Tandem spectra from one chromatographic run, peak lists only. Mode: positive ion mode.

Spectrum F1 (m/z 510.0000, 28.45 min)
|MZ|Relative|
|---|---|
|137.023|72|
|159.051|63|
|249.036|67|
|312.903|72|
|334.118|67|
|339.288|62|
|365.156|65|
|375.116|73|
|415.072|72|
|437.521|70|
|451.070|63|
|452.072|64|
|463.986|69|
|468.715|62|
|482.656|69|
|493.726|85|
|499.242|100|
|507.286|69|

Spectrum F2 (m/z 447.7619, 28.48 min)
|MZ|Relative|
|---|---|
|184.070|100|
|184.096|27|
|259.092|30|
|333.175|38|
|349.163|43|
|350.174|30|
|351.182|33|
|353.196|42|
|367.181|32|
|378.872|29|
|384.013|29|
|387.169|28|
|387.196|32|
|398.712|28|
|399.102|27|
|403.201|27|
|439.691|29|
|446.247|39|

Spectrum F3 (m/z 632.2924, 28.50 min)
|MZ|Relative|
|---|---|
|104.106|31|
|149.095|34|
|203.077|42|
|209.018|31|
|222.152|33|
|281.983|31|
|291.141|35|
|450.276|31|
|494.548|33|
|505.233|100|
|564.301|93|
|565.310|34|
|565.785|34|
|566.329|31|
|584.694|33|
|590.315|33|
|625.717|36|
|630.346|37|

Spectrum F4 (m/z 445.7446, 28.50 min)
|MZ|Relative|
|---|---|
|104.110|47|
|160.952|30|
|161.023|28|
|184.075|100|
|210.984|31|
|269.110|31|
|282.130|30|
|291.132|45|
|320.068|29|
|335.186|38|
|341.164|31|
|345.113|34|
|349.168|32|
|350.168|31|
|353.195|31|
|367.178|34|
|387.185|31|
|399.103|29|

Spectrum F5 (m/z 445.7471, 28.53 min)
|MZ|Relative|
|---|---|
|104.109|48|
|109.100|41|
|184.075|60|
|211.027|44|
|241.119|43|
|270.140|50|
|291.137|81|
|292.136|38|
|313.139|40|
|315.159|39|
|351.185|55|
|353.206|57|
|360.081|42|
|367.186|53|
|371.213|44|
|399.109|100|
|414.100|39|
|444.245|58|

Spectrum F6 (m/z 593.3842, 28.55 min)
|MZ|Relative|
|---|---|
|104.107|23|
|129.171|19|
|202.114|20|
|247.082|19|
|262.058|21|
|300.917|22|
|341.172|38|
|342.181|20|
|431.666|19|
|468.710|25|
|507.526|23|
|511.764|21|
|537.013|22|
|546.350|22|
|560.160|22|
|572.287|23|
|573.137|20|
|593.389|100|

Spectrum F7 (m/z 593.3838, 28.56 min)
|MZ|Relative|
|---|---|
|184.070|16|
|244.973|17|
|295.864|16|
|348.113|15|
|350.302|15|
|368.936|15|
|495.797|15|
|506.908|18|
|507.262|15|
|516.531|16|
|519.347|15|
|522.516|18|
|542.308|15|
|544.246|16|
|554.581|19|
|572.277|26|
|584.800|19|
|593.386|100|

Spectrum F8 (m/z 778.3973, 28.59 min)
|MZ|Relative|
|---|---|
|104.106|27|
|188.098|25|
|283.053|27|
|313.277|35|
|357.076|26|
|454.309|26|
|514.286|31|
|532.304|50|
|533.315|27|
|533.374|31|
|543.323|27|
|563.283|26|
|652.423|27|
|684.254|31|
|706.248|32|
|714.879|30|
|770.735|30|
|778.393|100|

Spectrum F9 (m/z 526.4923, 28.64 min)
|MZ|Relative|
|---|---|
|133.070|17|
|184.170|28|
|221.122|17|
|241.103|19|
|246.039|17|
|282.110|21|
|295.023|16|
|326.307|24|
|339.282|17|
|355.154|17|
|371.200|18|
|384.189|26|
|410.345|19|
|454.702|18|
|455.105|19|
|470.896|18|
|513.503|17|
|526.492|100|

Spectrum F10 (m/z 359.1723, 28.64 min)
|MZ|Relative|
|---|---|
|121.068|17|
|131.002|17|
|161.137|20|
|177.006|17|
|182.039|22|
|182.865|20|
|200.154|18|
|203.086|18|
|262.919|22|
|293.065|17|
|299.161|19|
|299.903|20|
|302.030|23|
|321.386|18|
|329.871|20|
|338.903|21|
|357.202|18|
|359.173|100|

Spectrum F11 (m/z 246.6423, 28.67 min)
|MZ|Relative|
|---|---|
|169.049|58|
|173.945|33|
|194.135|38|
|196.073|34|
|199.157|34|
|200.940|32|
|203.138|95|
|212.140|100|
|214.060|37|
|218.950|36|
|221.143|32|
|221.166|33|
|223.152|47|
|225.793|35|
|226.071|40|
|227.081|38|
|229.125|34|
|236.093|40|

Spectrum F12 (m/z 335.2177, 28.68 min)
|MZ|Relative|
|---|---|
|137.020|12|
|159.108|13|
|191.110|14|
|202.967|12|
|204.926|12|
|241.281|13|
|247.135|15|
|272.893|12|
|276.911|35|
|294.914|12|
|299.064|13|
|306.770|11|
|307.897|23|
|315.103|12|
|316.906|12|
|333.204|57|
|333.328|12|
|335.218|100|

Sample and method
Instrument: maXis
Study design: Mass spectrometry of mouse samples from a maternal immune stimulation model of autism. Samples cover feces, intestine, cecum, brain and serum, plus plant feed and control runs.
Dose: 10 mg per 100 uL
Material: plant feed
Run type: medium control
Data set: Autism MIA mouse model 20140808
